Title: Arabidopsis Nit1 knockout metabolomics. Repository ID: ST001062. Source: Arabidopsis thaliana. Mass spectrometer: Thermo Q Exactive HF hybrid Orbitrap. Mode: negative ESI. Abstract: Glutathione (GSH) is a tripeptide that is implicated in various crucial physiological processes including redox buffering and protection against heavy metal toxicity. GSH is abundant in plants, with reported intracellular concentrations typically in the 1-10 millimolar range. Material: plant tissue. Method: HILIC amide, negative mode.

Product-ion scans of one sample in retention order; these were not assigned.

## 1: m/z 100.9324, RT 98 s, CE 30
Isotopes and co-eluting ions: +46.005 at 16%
59.013	31
73.028	74
100.932	999

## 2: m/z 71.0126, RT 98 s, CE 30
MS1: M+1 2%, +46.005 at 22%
56.516	26
71.013	999

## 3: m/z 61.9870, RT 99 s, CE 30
61.987	999

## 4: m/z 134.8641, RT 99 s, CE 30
134.840	7
134.864	999
134.893	27

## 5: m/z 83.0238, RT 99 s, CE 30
66.958	469
83.024	999

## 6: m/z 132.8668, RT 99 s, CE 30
132.842	10
132.867	999
132.890	6

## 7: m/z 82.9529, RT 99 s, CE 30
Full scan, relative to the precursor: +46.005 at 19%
66.958	69
82.953	999

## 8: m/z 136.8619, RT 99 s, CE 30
93.034	18
93.045	56
136.862	999

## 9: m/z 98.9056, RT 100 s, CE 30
71.013	59
98.906	999

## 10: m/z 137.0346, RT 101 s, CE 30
93.045	999
137.035	216

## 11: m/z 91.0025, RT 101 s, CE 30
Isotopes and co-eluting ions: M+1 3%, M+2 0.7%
59.187	927
66.112	847
67.142	999

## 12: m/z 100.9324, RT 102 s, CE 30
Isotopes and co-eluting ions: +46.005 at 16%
59.012	14
73.028	57
100.932	999

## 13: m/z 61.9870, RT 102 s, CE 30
61.987	999

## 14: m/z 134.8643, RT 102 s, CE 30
134.833	7
134.864	999
134.893	86

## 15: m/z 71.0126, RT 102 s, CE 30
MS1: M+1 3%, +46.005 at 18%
51.611	32
56.631	26
60.066	30
71.013	999

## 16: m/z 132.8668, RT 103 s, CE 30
71.013	10
115.002	8
132.867	999

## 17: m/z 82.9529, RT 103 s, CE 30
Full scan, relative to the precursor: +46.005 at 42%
50.963	7
66.958	77
82.953	999

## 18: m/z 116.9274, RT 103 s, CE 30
62.897	7
73.028	27
99.925	157
116.927	999

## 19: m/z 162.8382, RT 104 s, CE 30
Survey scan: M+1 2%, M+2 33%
61.987	154
162.838	999

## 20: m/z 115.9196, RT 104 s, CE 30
70.938	159
71.013	166
72.016	309
89.014	277
97.051	151
115.920	999

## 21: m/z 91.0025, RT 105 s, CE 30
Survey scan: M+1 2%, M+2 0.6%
54.351	888
63.104	999

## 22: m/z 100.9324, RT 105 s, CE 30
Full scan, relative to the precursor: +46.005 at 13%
59.013	11
69.018	10
73.028	18
100.932	999

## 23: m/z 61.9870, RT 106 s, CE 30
61.987	999

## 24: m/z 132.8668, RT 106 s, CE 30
53.005	7
71.013	10
77.000	8
115.003	14
132.867	999

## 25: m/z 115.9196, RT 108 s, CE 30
70.943	223
81.975	203
115.920	999

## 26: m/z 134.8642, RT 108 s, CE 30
74.877	7
134.864	999

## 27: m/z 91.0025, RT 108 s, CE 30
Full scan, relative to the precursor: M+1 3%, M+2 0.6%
51.700	999
68.951	910
71.184	980
76.163	963
82.702	979

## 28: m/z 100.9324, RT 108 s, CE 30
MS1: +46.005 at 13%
59.012	19
73.028	16
100.932	999

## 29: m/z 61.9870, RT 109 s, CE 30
61.987	999

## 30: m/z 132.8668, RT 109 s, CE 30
54.057	7
71.013	12
115.003	40
132.867	999
